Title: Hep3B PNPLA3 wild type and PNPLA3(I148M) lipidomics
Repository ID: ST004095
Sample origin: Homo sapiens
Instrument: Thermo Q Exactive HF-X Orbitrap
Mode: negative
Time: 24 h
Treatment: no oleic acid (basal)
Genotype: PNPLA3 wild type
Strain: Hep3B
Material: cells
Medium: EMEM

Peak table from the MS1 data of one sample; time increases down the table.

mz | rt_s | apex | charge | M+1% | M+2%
333.9382 | 1208 | 7.5e4 | - | - | -
443.0621 | 1208 | 4.6e4 | - | - | -
464.9550 | 1208 | 4.3e4 | - | - | -
376.9038 | 1208 | 4.1e4 | - | - | -
367.9608 | 1208 | 4.1e4 | - | - | -
306.9191 | 1209 | 1.6e5 | - | - | -
248.9313 | 1209 | 7.9e4 | - | - | -
207.0883 | 1209 | 7.2e4 | - | - | -
304.9141 | 1209 | 6.6e4 | - | - | -
330.9934 | 1209 | 5.8e4 | - | - | -
1419.0143 | 1209 | 5.0e4 | - | - | -
1444.0245 | 1209 | 3.9e4 | - | - | -
249.0357 | 1210 | 1.8e5 | - | - | -
248.9797 | 1210 | 1.3e5 | - | - | -
925.7506 | 1210 | 5.0e4 | - | - | -
300.9019 | 1210 | 4.7e4 | - | - | -
328.9036 | 1210 | 4.5e4 | - | - | -
371.9009 | 1210 | 4.5e4 | - | - | -
226.9657 | 1211 | 2.9e5 | 1 | 18 | -
901.7504 | 1212 | 2.4e5 | 1 | 69 | 19
336.9417 | 1212 | 9.2e4 | - | - | -
1418.0100 | 1212 | 3.9e4 | - | - | -
362.9411 | 1213 | 1.4e5 | - | - | -
225.0072 | 1213 | 6.5e4 | - | - | -
224.9989 | 1213 | 4.1e4 | - | - | -
849.7191 | 1214 | 2.6e5 | 1 | 58 | 17
228.9634 | 1214 | 5.7e4 | - | - | -
288.9364 | 1214 | 5.3e4 | - | - | -
404.9292 | 1215 | 1.1e5 | - | - | -
248.9845 | 1215 | 8.7e4 | - | - | -
266.9324 | 1215 | 5.8e4 | - | - | -
215.0046 | 1215 | 5.4e4 | - | - | -
429.1506 | 1215 | 5.3e4 | - | - | -
285.9087 | 1215 | 4.2e4 | - | - | -
249.0291 | 1215 | 1.5e5 | - | - | -
927.7665 | 1215 | 1.3e5 | 1 | 59 | -
977.7826 | 1215 | 6.5e4 | - | - | -
211.0972 | 1215 | 6.1e4 | - | - | -
210.9987 | 1215 | 3.8e4 | - | - | -
299.0263 | 1215 | 3.8e4 | - | - | -
239.0923 | 1216 | 8.1e4 | - | - | -
328.9977 | 1216 | 5.4e4 | - | - | -
311.9343 | 1216 | 4.4e4 | - | - | -
248.9752 | 1217 | 1.8e5 | - | - | -
248.9361 | 1217 | 7.8e4 | - | - | -
359.0708 | 1217 | 7.5e4 | - | - | -
695.6546 | 1217 | 7.2e4 | - | - | -
396.9677 | 1217 | 4.6e4 | - | - | -
378.9184 | 1218 | 3.6e5 | - | - | -
204.9700 | 1218 | 1.8e5 | - | - | -
332.9220 | 1218 | 1.7e5 | - | - | -
368.8896 | 1218 | 5.9e4 | - | - | -
248.9929 | 1218 | 5.6e4 | - | - | -
326.1874 | 1218 | 4.5e4 | - | - | -
394.8920 | 1218 | 4.3e4 | - | - | -
440.8886 | 1218 | 4.1e4 | - | - | -
402.8849 | 1218 | 3.6e4 | - | - | -
348.9540 | 1219 | 1.2e5 | - | - | -
430.9287 | 1219 | 6.9e4 | - | - | -
636.6386 | 1219 | 5.9e4 | - | - | -
373.0498 | 1219 | 4.0e4 | - | - | -
330.0360 | 1219 | 3.7e4 | - | - | -
776.5454 | 1219 | 3.7e4 | - | - | -
521.9132 | 1220 | 2.2e5 | 1 | 35 | -
446.9058 | 1220 | 2.1e5 | - | - | -
402.9846 | 1220 | 1.6e5 | - | - | -
667.6238 | 1220 | 7.8e4 | - | - | -
248.7134 | 1220 | 4.4e4 | - | - | -
352.9880 | 1220 | 4.3e4 | - | - | -
1433.0276 | 1221 | 7.9e4 | - | - | -
436.8768 | 1221 | 4.2e4 | - | - | -
607.6038 | 1222 | 1.3e5 | - | - | -
469.9132 | 1222 | 5.7e4 | - | - | -
512.8787 | 1222 | 3.6e4 | - | - | -
859.5872 | 1223 | 4.2e4 | 1 | 70 | -
213.9105 | 1223 | 4.0e4 | - | - | -
274.9766 | 1223 | 1.9e5 | - | - | -
296.8922 | 1223 | 5.8e4 | - | - | -
299.2592 | 1223 | 3.6e4 | - | - | -
443.0619 | 1224 | 5.8e4 | - | - | -
514.4545 | 1224 | 4.8e4 | - | - | -
273.9805 | 1224 | 4.2e4 | - | - | -
442.8940 | 1225 | 1.1e5 | - | - | -
468.8966 | 1225 | 1.1e5 | - | - | -
249.0279 | 1225 | 1.0e5 | - | - | -
420.9049 | 1225 | 3.8e4 | - | - | -
248.8896 | 1226 | 2.0e5 | - | - | -
536.8842 | 1226 | 1.9e5 | - | - | -
635.6349 | 1226 | 1.0e5 | - | - | -
436.9494 | 1226 | 9.6e4 | - | - | -
401.9255 | 1226 | 6.6e4 | - | - | -
664.6701 | 1226 | 5.2e4 | - | - | -
374.9066 | 1227 | 1.4e5 | - | - | -
250.1088 | 1227 | 1.3e5 | - | - | -
247.8196 | 1227 | 1.2e5 | - | - | -
248.9885 | 1227 | 7.6e4 | - | - | -
367.9607 | 1227 | 6.2e4 | - | - | -
392.9563 | 1227 | 4.8e4 | - | - | -
668.6276 | 1227 | 4.5e4 | - | - | -
298.9574 | 1227 | 4.5e4 | - | - | -
